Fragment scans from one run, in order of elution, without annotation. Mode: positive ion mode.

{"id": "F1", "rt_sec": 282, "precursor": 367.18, "mz": [145.1013,171.1174,173.0963,187.1118,201.0913,203.1068,213.1280,215.1072,217.1225,229.1226,231.1377,239.1073,243.1014,257.1176,257.1537,259.1331,275.1279,285.1122,285.1483,303.1226,303.1589,313.1432,321.1339,331.1177,331.1544,349.1291,349.1669,367.1747], "rel": [35,35,36,40,39,34,32,61,32,56,32,34,40,69,32,38,63,63,50,100,55,40,66,72,58,98,53,55]}

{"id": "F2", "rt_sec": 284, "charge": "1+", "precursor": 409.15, "mz": [157.1012,173.0965,183.1181,211.1122,215.1070,225.1275,253.1225,255.1388,257.1174,271.1334,281.1172,283.1326,285.1122,285.1488,299.1277,301.1432,303.1220,317.1389,327.1225,327.1592,345.1339,345.1709,355.1540,363.1451,373.1285,373.1671,391.1339,391.1796], "rel": [34,41,40,35,33,32,34,38,43,43,46,42,41,35,76,36,37,53,63,57,96,42,38,64,79,57,100,49]}

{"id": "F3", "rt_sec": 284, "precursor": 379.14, "mz": [105.0700,109.0651,157.1012,171.1169,199.1116,211.1122,215.1066,225.1281,227.1068,241.1225,255.1020,255.1378,269.1186,269.1514,273.1150,273.1460,287.1280,297.1121,297.1486,315.1226,315.1590,333.1338,333.1719,343.1182,343.1552,361.1285,361.1681,379.1375], "rel": [30,19,23,20,19,20,22,22,20,29,19,20,29,24,19,21,35,33,30,46,44,39,19,26,38,44,48,100]}

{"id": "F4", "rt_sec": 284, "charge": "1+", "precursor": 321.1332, "mz": [119.0857,143.0857,145.1014,157.1016,159.0806,159.1170,171.1168,173.0967,173.1327,183.1169,185.1328,187.1121,199.1119,201.1274,211.1111,215.1068,215.1428,229.1222,243.1372,257.1183,257.1538,275.1291,275.1648,285.1144,285.1488,303.1257,303.1603,321.1356], "rel": [18,18,19,24,19,20,23,22,19,17,19,23,17,23,19,33,17,33,22,36,31,43,19,17,36,48,44,100]}

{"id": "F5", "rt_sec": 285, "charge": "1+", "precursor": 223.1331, "mz": [83.0493,85.0285,93.0699,95.0855,105.0699,107.0856,109.1012,119.0856,121.0650,121.1012,125.0598,135.0805,135.1171,145.1013,147.0805,149.0963,159.0805,159.1168,163.1118,165.0911,167.0707,177.0910,177.1270,179.1062,181.1224,187.1117,205.1223,223.1330], "rel": [3,24,8,3,4,7,4,9,3,20,3,5,3,6,4,4,3,4,19,5,6,6,4,4,5,3,15,100]}

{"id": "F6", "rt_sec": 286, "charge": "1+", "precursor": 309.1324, "mz": [119.0856,131.0858,133.1012,145.1011,147.1167,157.1014,159.1171,161.0966,171.1167,173.0960,175.0756,175.1121,185.0968,189.0910,189.1275,199.1120,201.1267,203.1067,217.1221,227.1070,231.1012,245.1171,249.1112,263.1281,273.1121,273.1486,291.1235,309.1333], "rel": [23,20,22,25,19,28,30,22,28,22,21,28,25,25,21,28,21,44,43,30,28,66,21,48,41,21,67,100]}

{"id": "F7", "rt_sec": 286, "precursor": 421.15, "mz": [109.0651,123.0805,157.1012,183.1168,199.1114,211.1131,215.1071,227.1068,241.1236,255.1384,269.1173,283.1332,297.1479,311.1274,311.1636,329.1392,339.1228,339.1600,357.1310,357.1729,367.1558,375.1427,375.1898,385.1209,385.1721,403.1316,403.1873,421.1480], "rel": [12,12,12,11,12,12,12,13,14,12,12,13,16,20,13,17,21,19,22,21,14,21,11,20,20,35,28,100]}

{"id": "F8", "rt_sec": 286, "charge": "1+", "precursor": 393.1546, "mz": [145.1014,157.1012,173.0961,185.0966,199.1122,211.1118,215.1062,225.1270,227.1066,237.1285,241.1223,255.1378,269.1175,283.1326,285.1483,287.1278,301.1437,311.1278,311.1637,329.1389,329.1756,347.1506,357.1340,357.1725,361.0971,375.1446,375.1898,393.1543], "rel": [14,14,16,13,15,14,16,15,17,14,21,25,20,32,17,15,24,34,15,51,16,32,34,17,14,54,15,100]}

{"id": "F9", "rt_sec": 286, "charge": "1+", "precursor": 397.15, "mz": [109.0647,157.1013,199.1127,203.1067,227.1077,241.1225,243.1382,245.1167,255.1016,259.1330,269.1174,271.1325,273.1122,287.1275,287.1637,297.1115,305.1379,315.1223,315.1586,333.1335,333.1702,343.1170,343.1532,351.1448,361.1287,361.1662,379.1362,379.1809], "rel": [40,37,39,41,51,45,44,43,41,45,59,39,47,91,39,42,47,98,65,99,40,46,47,63,100,49,100,39]}

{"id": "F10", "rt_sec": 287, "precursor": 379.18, "mz": [157.1014,199.1119,211.1122,213.1278,215.1073,225.1279,227.1072,241.1224,243.1378,255.1021,255.1375,259.1322,269.1172,269.1533,271.1327,273.1119,287.1275,297.1116,297.1483,315.1221,315.1587,333.1331,333.1723,343.1181,343.1549,361.1296,361.1678,379.1802], "rel": [22,22,21,22,20,22,22,36,22,20,20,19,35,23,25,20,34,27,37,50,43,45,20,29,36,56,41,100]}

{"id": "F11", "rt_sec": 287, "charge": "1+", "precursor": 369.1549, "mz": [145.1011,157.1010,159.1167,173.0961,177.0908,189.1262,199.1120,201.0914,203.1067,215.1070,217.1223,227.1069,231.1016,231.1379,241.1221,245.1174,259.1334,269.1181,277.1443,287.1285,291.1232,305.1391,315.1233,323.1507,333.1346,333.1705,351.1453,369.1528], "rel": [29,30,29,36,32,42,29,30,34,29,39,30,31,33,39,48,67,35,40,93,36,100,47,34,80,29,76,35]}

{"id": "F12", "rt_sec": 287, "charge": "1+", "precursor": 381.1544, "mz": [109.0649,145.1013,157.1013,187.1118,189.0914,215.1070,225.1280,229.1226,243.1017,243.1383,253.1226,257.1169,271.1327,273.1495,275.1277,289.1436,299.1276,299.1637,303.1230,317.1385,321.1338,327.1226,335.1496,345.1341,345.1706,363.1445,363.1820,381.1551], "rel": [23,24,28,28,26,32,26,43,24,38,29,26,59,27,30,41,66,28,27,100,23,28,48,72,30,86,26,72]}

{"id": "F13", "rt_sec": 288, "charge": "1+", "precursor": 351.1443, "mz": [109.0650,145.1013,157.1014,159.1171,161.0962,171.1170,187.1120,189.0916,199.1117,201.1276,213.1275,215.1066,217.1224,227.1071,241.1224,243.1381,245.1171,259.1332,269.1173,273.1125,287.1279,287.1638,305.1388,315.1224,315.1589,333.1342,333.1722,351.1443], "rel": [22,24,23,19,29,25,26,20,27,20,27,24,22,26,37,25,32,42,39,21,73,27,48,42,30,66,28,100]}

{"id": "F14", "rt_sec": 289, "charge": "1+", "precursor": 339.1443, "mz": [145.1014,157.1015,159.1171,161.0964,171.1166,173.0959,177.0914,187.1120,201.1273,205.1220,213.1273,215.1076,219.1016,229.1227,231.1383,233.1161,247.0549,247.1328,257.1171,261.1126,275.1279,275.1639,293.1386,303.1225,303.1584,321.1345,321.1705,339.1433], "rel": [28,29,32,29,31,38,32,37,35,27,27,36,30,64,33,36,28,50,68,30,93,29,57,70,39,100,31,70]}

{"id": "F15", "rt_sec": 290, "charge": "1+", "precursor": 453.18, "mz": [107.0858,109.0647,119.0862,121.0649,133.1015,135.0809,159.0806,173.0964,203.1068,215.1068,241.1235,257.1174,269.1176,283.1330,297.1486,311.1271,325.1438,329.1382,343.1532,353.1373,371.1491,375.1440,389.1607,399.1396,417.1547,435.1675,447.3459,453.1740], "rel": [37,48,37,32,33,37,35,37,35,32,37,33,33,32,38,45,57,40,51,38,71,34,68,48,85,66,50,100]}

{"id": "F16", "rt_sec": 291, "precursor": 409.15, "mz": [197.0965,199.1122,211.1124,215.1066,229.1225,241.1226,243.1022,253.1228,257.1172,271.1327,281.1170,281.1530,285.1119,285.1482,299.1275,299.1633,303.1229,317.1385,327.1225,327.1599,345.1337,345.1706,363.1445,373.1252,373.1688,391.1354,391.1797,409.1487], "rel": [21,21,23,25,22,25,24,27,25,30,21,23,21,24,47,24,23,30,46,31,61,30,42,40,33,69,26,100]}

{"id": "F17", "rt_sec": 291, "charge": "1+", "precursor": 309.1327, "mz": [119.0855,131.0856,145.1013,157.1014,159.0808,159.1169,161.0963,171.1167,173.0966,173.1328,175.1122,185.0965,189.0903,189.1271,199.1119,203.1067,217.1225,227.1073,231.1014,245.1168,245.1543,249.1117,263.1283,273.1122,273.1482,291.1234,291.1603,309.1337], "rel": [22,21,27,31,23,32,25,29,20,24,33,21,23,21,32,45,51,28,25,68,20,20,59,44,24,76,23,100]}

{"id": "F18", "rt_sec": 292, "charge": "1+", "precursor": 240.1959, "mz": [81.0701,84.0809,85.0650,86.0602,87.0442,93.0699,95.0857,98.0601,102.0549,104.0707,107.0856,109.0651,109.1012,112.1121,116.0707,121.1012,123.1169,127.0754,135.0807,149.0968,152.1061,163.1484,170.1178,172.1333,205.1590,222.1126,222.1853,240.1960], "rel": [2,1,1,5,10,1,2,3,1,36,2,1,5,8,4,1,1,1,1,1,1,1,4,19,1,1,2,100]}

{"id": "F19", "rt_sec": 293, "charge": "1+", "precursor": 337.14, "mz": [157.1013,171.1173,187.1118,203.1077,213.1270,217.0979,217.1234,227.0824,231.1003,231.1373,241.0984,242.0811,245.0924,245.1168,245.1539,255.1377,259.1085,273.1125,273.1484,277.1164,287.1024,291.1239,291.1588,301.1428,305.1130,319.1172,319.1543,337.1360], "rel": [4,4,4,5,4,6,4,6,4,6,12,4,100,7,4,6,17,7,8,8,22,7,4,8,23,9,11,56]}

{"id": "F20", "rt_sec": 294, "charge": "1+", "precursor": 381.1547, "mz": [157.1015,159.1173,173.0961,180.1384,181.1417,211.1125,215.1075,229.1227,243.1382,253.1223,255.1386,257.1172,271.1327,275.1279,289.1434,299.1273,299.1635,303.1223,317.1384,317.1743,327.1221,327.1595,335.1497,345.1337,345.1708,363.1452,363.1821,381.1534], "rel": [32,27,34,60,54,28,32,53,41,37,31,42,53,32,46,75,29,33,98,29,33,28,50,72,34,97,29,100]}

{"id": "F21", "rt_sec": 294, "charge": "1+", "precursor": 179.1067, "mz": [81.0699,91.0543,93.0699,95.0493,95.0855,97.9914,105.0700,107.0856,109.0649,109.1014,116.0020,119.0856,121.0648,123.0806,123.1163,133.0649,133.1013,135.0801,135.1171,136.0465,137.0601,137.0963,143.0856,151.0756,151.1118,161.0598,161.0962,179.1065], "rel": [4,6,8,5,3,3,18,19,5,5,3,14,7,6,3,9,53,2,4,4,4,8,2,5,9,6,31,100]}

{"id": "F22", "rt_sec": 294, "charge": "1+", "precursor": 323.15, "mz": [105.0700,109.0648,119.0858,145.1013,157.1016,159.1172,171.1172,173.0958,175.1119,185.0960,187.1124,189.0909,199.1119,203.1068,213.1275,217.1223,231.1022,231.1381,241.1224,245.1158,259.0977,259.1330,277.1086,277.1441,287.1282,305.1038,305.1400,323.1499], "rel": [22,23,27,28,36,28,30,26,29,25,22,26,30,31,28,38,28,37,32,27,28,60,24,44,42,28,56,100]}

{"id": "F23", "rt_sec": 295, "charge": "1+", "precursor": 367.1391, "mz": [109.0650,157.1012,171.1167,173.0962,201.0912,201.1278,213.1276,215.1072,217.1223,229.1222,231.1379,241.1230,243.1022,243.1380,257.1174,257.1535,261.1120,275.1279,285.1121,285.1481,303.1227,303.1587,321.1334,331.1172,331.1544,349.1285,349.1657,367.1374], "rel": [29,30,30,31,29,30,37,45,33,41,30,29,36,33,57,36,35,41,42,55,87,72,61,52,72,86,57,100]}

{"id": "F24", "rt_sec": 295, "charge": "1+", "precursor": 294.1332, "mz": [83.0483,87.0430,111.0442,122.0952,138.0915,139.0391,145.1002,150.0915,174.0905,188.1062,190.0857,202.1224,204.1020,204.1379,205.9944,208.0961,216.1026,220.0962,230.1175,234.1122,248.1276,249.1252,258.1124,267.2082,276.1229,276.1569,276.2317,294.1337], "rel": [3,2,4,2,15,9,2,52,2,3,3,10,4,2,2,2,2,3,13,2,12,2,57,2,93,3,2,100]}

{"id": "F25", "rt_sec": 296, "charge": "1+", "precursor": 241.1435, "mz": [83.0857,93.0699,95.0856,97.0285,107.0856,109.1013,111.0805,115.0390,121.1013,123.0805,125.0598,125.0962,127.1118,135.1169,137.0962,139.0755,139.1118,145.1013,153.1275,163.1119,165.0912,169.1223,181.0865,181.1224,183.1018,205.1226,223.1332,241.1434], "rel": [23,12,21,37,46,20,40,10,23,20,10,34,17,20,14,31,11,15,14,34,45,20,30,100,16,15,99,53]}

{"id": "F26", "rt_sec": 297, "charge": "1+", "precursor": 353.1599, "mz": [145.1013,157.1016,159.1170,171.1169,173.0966,187.1118,201.0918,203.1071,215.1072,229.1226,233.1171,243.1016,243.1380,247.1327,261.1118,261.1479,271.1328,275.1279,289.1071,289.1435,293.1386,299.1279,307.1173,307.1543,317.1394,335.1122,335.1493,353.1597], "rel": [31,39,31,35,30,40,28,30,44,52,32,34,65,38,29,37,73,29,42,91,28,40,36,47,85,41,100,93]}

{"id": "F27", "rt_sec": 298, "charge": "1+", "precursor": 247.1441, "mz": [131.0851,145.1010,146.0965,148.1122,157.1013,159.1166,160.0759,160.1122,173.0833,174.0915,174.1278,176.1071,176.1432,184.1125,187.1129,188.1070,200.0943,201.0768,202.0850,202.1227,204.1385,212.1071,214.1102,218.1050,219.1520,229.1359,230.1178,247.1445], "rel": [2,2,2,3,1,3,2,2,2,16,12,4,2,3,2,3,4,3,2,100,3,8,2,3,1,4,29,61]}

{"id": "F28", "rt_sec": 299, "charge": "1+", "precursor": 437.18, "mz": [95.0492,107.0855,109.0649,119.0854,123.0808,173.0961,199.1122,211.1118,215.1057,253.1236,267.1386,281.1229,281.1536,283.1331,309.1476,313.1432,327.1224,327.1597,337.1421,355.1170,355.1551,373.1216,373.1670,383.1503,391.1823,401.1617,419.1305,419.1765], "rel": [35,40,37,36,35,35,38,36,37,44,47,37,37,39,58,49,42,53,38,37,90,46,85,51,44,87,46,100]}

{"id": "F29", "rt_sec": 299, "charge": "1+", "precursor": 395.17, "mz": [107.0858,171.1169,173.0962,197.1331,199.1121,215.1072,225.1279,229.1223,243.1384,257.1170,267.1381,271.1330,285.1129,285.1487,289.1432,303.1227,303.1589,313.1432,317.1390,331.1175,331.1545,341.1390,349.1270,349.1662,359.1500,377.1227,377.1610,395.1700], "rel": [31,33,31,30,32,35,33,36,40,35,39,43,32,67,32,33,38,78,31,52,89,49,33,42,76,39,94,100]}

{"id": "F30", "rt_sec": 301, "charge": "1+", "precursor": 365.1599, "mz": [157.1014,171.1170,173.0960,185.0964,185.1324,199.1118,203.1070,213.1273,227.1076,229.1226,231.1377,241.1225,245.1162,255.1381,259.1332,273.1123,273.1483,283.1327,287.1282,301.1075,301.1433,311.1272,319.1176,319.1547,329.1386,347.1127,347.1502,365.1602], "rel": [26,27,24,19,21,20,18,21,24,23,21,31,20,38,26,19,34,47,20,21,66,21,19,47,50,20,76,100]}

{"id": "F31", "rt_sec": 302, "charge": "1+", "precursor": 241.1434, "mz": [95.0856,99.0441,107.0856,109.0649,109.1014,111.0440,111.0805,121.1012,123.0804,125.0962,135.0804,135.1170,137.0962,139.0755,145.1014,149.0964,163.1119,165.0914,177.0913,177.1275,181.0862,181.1221,195.1013,205.1226,223.0960,223.1328,224.1646,241.1431], "rel": [24,24,43,21,22,25,28,34,37,25,33,25,21,21,24,24,39,24,23,21,100,61,37,37,25,84,28,23]}

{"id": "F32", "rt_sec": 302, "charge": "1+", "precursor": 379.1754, "mz": [119.0858,161.0963,171.1174,183.1167,199.1117,215.1066,227.1073,229.1223,241.1231,255.1378,269.1176,269.1536,273.1123,273.1468,287.1280,297.1120,297.1480,301.1432,315.1223,315.1595,325.1438,333.1333,333.1707,343.1174,343.1549,361.1281,361.1667,379.1763], "rel": [24,24,27,26,27,26,32,28,28,31,35,34,27,25,41,31,49,27,65,59,26,48,28,38,54,68,74,100]}

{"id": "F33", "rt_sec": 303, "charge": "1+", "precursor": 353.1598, "mz": [145.1012,157.1013,159.0805,159.1172,171.1172,173.0962,187.1117,189.0912,201.1275,203.1066,215.1075,217.1232,229.1226,243.1382,247.1331,261.1111,261.1490,271.1328,275.1277,289.1072,289.1433,299.1275,307.1176,307.1541,317.1384,335.1117,335.1493,353.1591], "rel": [36,34,28,32,32,37,42,30,35,33,37,30,52,62,37,32,37,75,35,37,97,36,30,53,94,30,100,84]}

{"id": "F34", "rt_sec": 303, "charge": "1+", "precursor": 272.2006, "mz": [94.0652,95.0857,105.0701,107.0855,119.0858,121.1013,123.0805,135.1170,137.1327,152.1434,158.0965,160.1121,161.1326,172.1122,179.1432,185.1201,188.1439,191.1064,209.1177,212.1436,213.1600,214.1595,230.1544,237.1120,254.1905,255.1236,255.1702,272.2009], "rel": [42,6,3,6,5,76,32,97,2,4,4,3,7,12,27,2,3,2,3,4,5,4,2,4,13,4,4,100]}

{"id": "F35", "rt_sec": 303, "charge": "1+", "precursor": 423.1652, "mz": [95.0492,123.0807,145.1013,173.0962,199.1118,215.1071,225.1278,243.1388,253.1233,267.1376,271.1329,295.1327,299.1280,313.1434,317.1382,331.1546,341.1389,341.1762,359.1474,359.1906,363.1472,369.1734,377.1605,387.1403,387.1828,405.1518,405.1954,423.1607], "rel": [21,23,24,21,23,23,24,22,25,26,24,29,32,51,22,30,54,23,54,27,23,22,42,59,27,52,30,100]}

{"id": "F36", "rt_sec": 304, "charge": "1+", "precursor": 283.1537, "mz": [103.0390,107.0858,119.0856,121.1013,125.0596,135.0806,145.1014,149.0965,151.1120,163.0756,163.1119,173.0963,177.0910,181.0861,181.1223,191.0707,191.1069,201.1274,205.0862,205.1228,209.0810,219.1020,219.1371,237.1113,247.1329,265.1065,265.1434,283.1532], "rel": [25,16,13,16,18,22,17,17,28,21,100,14,16,32,31,16,23,13,14,16,77,27,19,25,36,24,45,94]}

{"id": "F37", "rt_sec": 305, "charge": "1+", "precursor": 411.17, "mz": [119.0856,151.0757,161.0968,171.1170,189.0911,203.1071,213.1279,215.1073,229.1230,241.1230,255.1381,259.1328,283.1327,287.1279,301.1432,305.1381,311.1273,315.1226,319.1548,329.1385,333.1330,347.1497,357.1326,357.1713,365.1631,375.1442,375.1834,393.1534], "rel": [34,35,38,38,34,35,40,33,40,52,48,50,66,46,80,35,45,34,37,100,35,86,40,33,40,94,33,97]}

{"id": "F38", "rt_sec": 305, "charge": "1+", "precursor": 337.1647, "mz": [157.1010,159.1169,161.0963,171.1169,173.0964,175.1118,187.1121,189.0910,199.1117,203.1071,213.1276,217.1220,227.1071,227.1428,229.1223,231.1375,245.1165,245.1538,255.1382,273.1129,273.1487,277.1427,291.1229,291.1591,301.1434,319.1179,319.1547,337.1644], "rel": [28,33,27,35,25,26,28,25,30,35,27,34,34,33,28,31,37,33,38,45,76,27,49,39,66,51,79,100]}

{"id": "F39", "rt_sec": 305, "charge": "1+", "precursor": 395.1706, "mz": [157.1012,171.1167,173.0966,213.1279,215.1071,225.1273,243.1380,257.1183,257.1543,267.1381,271.1331,285.1122,285.1484,289.1441,295.1328,303.1223,303.1590,313.1429,317.1385,331.1174,331.1541,341.1384,349.1317,349.1656,359.1499,377.1209,377.1608,395.1700], "rel": [30,26,27,27,31,28,36,28,28,30,33,27,47,28,28,27,31,76,30,40,77,35,26,39,77,33,83,100]}

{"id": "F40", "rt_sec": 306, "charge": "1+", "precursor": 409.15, "mz": [109.0649,135.0805,171.1173,187.1114,211.1127,229.1228,253.1232,255.1380,257.1175,271.1325,281.1532,285.1123,285.1464,299.1275,299.1634,303.1229,309.1478,317.1383,327.1228,327.1595,345.1341,345.1712,355.1545,363.1440,373.1281,373.1657,391.1387,391.1788], "rel": [31,31,30,36,33,33,33,40,34,38,35,30,36,60,39,29,31,48,63,71,77,50,34,64,62,54,100,49]}

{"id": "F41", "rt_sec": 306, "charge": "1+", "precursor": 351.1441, "mz": [109.0651,145.1013,157.1011,159.1171,171.1171,173.0964,175.1120,187.1120,199.1121,203.1066,213.1277,217.1227,227.1073,231.1375,241.1227,243.1379,245.1171,259.1332,269.1174,269.1536,287.1279,287.1635,305.1383,315.1227,315.1593,333.1335,333.1712,351.1434], "rel": [18,18,19,20,24,16,17,21,19,21,19,19,22,18,30,24,23,33,29,23,57,26,45,31,26,50,28,100]}

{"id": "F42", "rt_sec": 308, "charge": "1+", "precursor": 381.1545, "mz": [157.1016,171.1169,173.0960,185.1331,187.1118,203.1068,215.1073,225.1282,229.1225,243.1377,255.1379,257.1172,271.1328,275.1279,281.1170,289.1433,299.1277,299.1639,317.1382,317.1750,327.1219,327.1595,335.1488,345.1339,345.1702,363.1441,363.1816,381.1532], "rel": [29,28,29,24,29,26,31,25,43,37,32,32,63,31,25,44,67,29,100,32,29,25,57,63,32,92,35,78]}

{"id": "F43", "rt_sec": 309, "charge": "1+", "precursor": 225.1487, "mz": [81.0700,85.0285,95.0855,99.0440,107.0855,109.0648,109.1012,121.1012,123.0810,123.1168,125.0960,139.1117,149.0961,151.0754,165.1274,167.1067,183.1380,207.1380,225.1486], "rel": [4,100,2,3,8,2,2,8,1,60,6,4,5,9,2,7,3,80,21]}

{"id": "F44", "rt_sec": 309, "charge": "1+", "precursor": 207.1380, "mz": [81.0701,85.0285,107.0855,109.1013,123.1169,149.0961,151.0755,189.1274,207.1381], "rel": [3,100,1,1,42,1,4,2,36]}

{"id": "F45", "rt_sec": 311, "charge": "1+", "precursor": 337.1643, "mz": [121.1012,145.1013,157.1014,159.1171,161.0963,171.1171,175.1120,187.1118,199.1114,203.1067,213.1277,217.1227,227.1074,227.1431,231.1017,231.1383,245.1169,245.1537,255.1381,259.1326,273.1125,273.1485,291.1227,291.1595,301.1430,319.1176,319.1550,337.1643], "rel": [23,22,25,24,21,29,21,26,26,24,29,46,33,27,21,28,40,30,29,25,43,66,36,35,50,46,67,100]}

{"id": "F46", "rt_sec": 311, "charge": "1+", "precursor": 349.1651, "mz": [107.0856,157.1016,171.1171,173.0966,183.1168,187.1120,197.1334,199.1125,211.1118,213.1283,215.1074,225.1276,229.1220,239.1437,243.1380,257.1170,257.1536,267.1381,271.1332,285.1124,285.1486,289.1437,303.1224,303.1591,313.1431,331.1179,331.1545,349.1661], "rel": [21,31,23,22,20,20,22,19,21,22,23,23,33,26,33,27,28,31,21,28,61,20,32,55,51,35,64,100]}

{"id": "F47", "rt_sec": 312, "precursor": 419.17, "mz": [109.0649,119.0854,145.1011,157.1015,159.0808,161.0964,173.0962,223.1119,225.1276,253.1221,267.1384,281.1533,285.1485,291.1377,295.1326,309.1482,313.1426,327.1584,337.1430,337.1798,355.1544,357.1680,373.1661,383.1469,383.1878,401.1208,401.1612,419.1714], "rel": [9,11,10,10,9,9,12,9,10,9,12,13,9,9,9,17,14,12,14,10,30,11,19,23,10,9,28,100]}

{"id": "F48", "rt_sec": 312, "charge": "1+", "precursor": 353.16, "mz": [119.0855,133.1012,145.1012,157.1015,159.1169,161.0964,173.0966,185.1328,187.1119,201.1272,205.1224,215.1075,217.1231,225.1279,229.1226,243.1379,245.1547,247.1325,261.1480,271.1327,275.1277,289.1432,299.1274,307.1541,317.1384,335.1112,335.1487,353.1590], "rel": [31,30,28,37,29,31,33,28,34,34,27,36,29,29,43,60,28,39,33,69,36,100,37,49,84,31,93,92]}

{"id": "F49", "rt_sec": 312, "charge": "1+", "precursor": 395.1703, "mz": [171.1163,185.1331,187.1120,203.1065,213.1273,215.1064,229.1224,243.1380,253.1227,257.1537,267.1378,271.1328,285.1483,289.1431,299.1278,303.1223,303.1586,313.1428,331.1169,331.1541,335.1506,341.1388,349.1304,349.1640,359.1496,377.1213,377.1604,395.1695], "rel": [27,25,27,27,30,29,33,42,25,27,32,40,56,26,30,29,41,83,30,85,25,30,25,38,75,28,94,100]}

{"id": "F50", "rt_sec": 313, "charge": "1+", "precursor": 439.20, "mz": [83.0494,93.0699,107.0855,123.0805,133.1015,157.1012,173.0959,283.1324,287.1274,297.1476,301.1424,311.1273,311.1634,315.1594,329.1384,339.1591,347.1492,357.1325,357.1712,361.1242,375.1408,375.1851,385.1695,393.1534,403.1384,403.1841,421.1396,421.1895], "rel": [36,37,34,35,34,36,39,53,43,36,38,46,41,34,63,44,41,59,59,36,100,47,35,42,58,58,57,46]}

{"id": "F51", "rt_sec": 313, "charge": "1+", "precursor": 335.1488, "mz": [109.0649,143.0859,145.1014,157.1013,159.1172,164.0710,171.1169,173.0960,183.1167,187.1118,197.1326,201.1275,211.1121,215.1069,225.1273,229.1223,243.1381,253.1222,271.1329,271.1689,275.1282,289.1436,299.1277,299.1642,317.1016,317.1390,317.1755,335.1484], "rel": [19,15,17,21,15,18,15,18,15,19,16,22,19,22,21,25,27,17,45,17,17,43,27,19,16,54,26,100]}

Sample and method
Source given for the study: environmental samples
Mass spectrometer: Q Exactive
Preparation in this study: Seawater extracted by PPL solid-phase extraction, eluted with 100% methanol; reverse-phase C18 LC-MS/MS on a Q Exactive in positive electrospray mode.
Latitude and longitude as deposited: 34.85 N, 121.51 W
Method: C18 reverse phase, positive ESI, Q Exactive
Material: seawater dissolved organic matter
Extract: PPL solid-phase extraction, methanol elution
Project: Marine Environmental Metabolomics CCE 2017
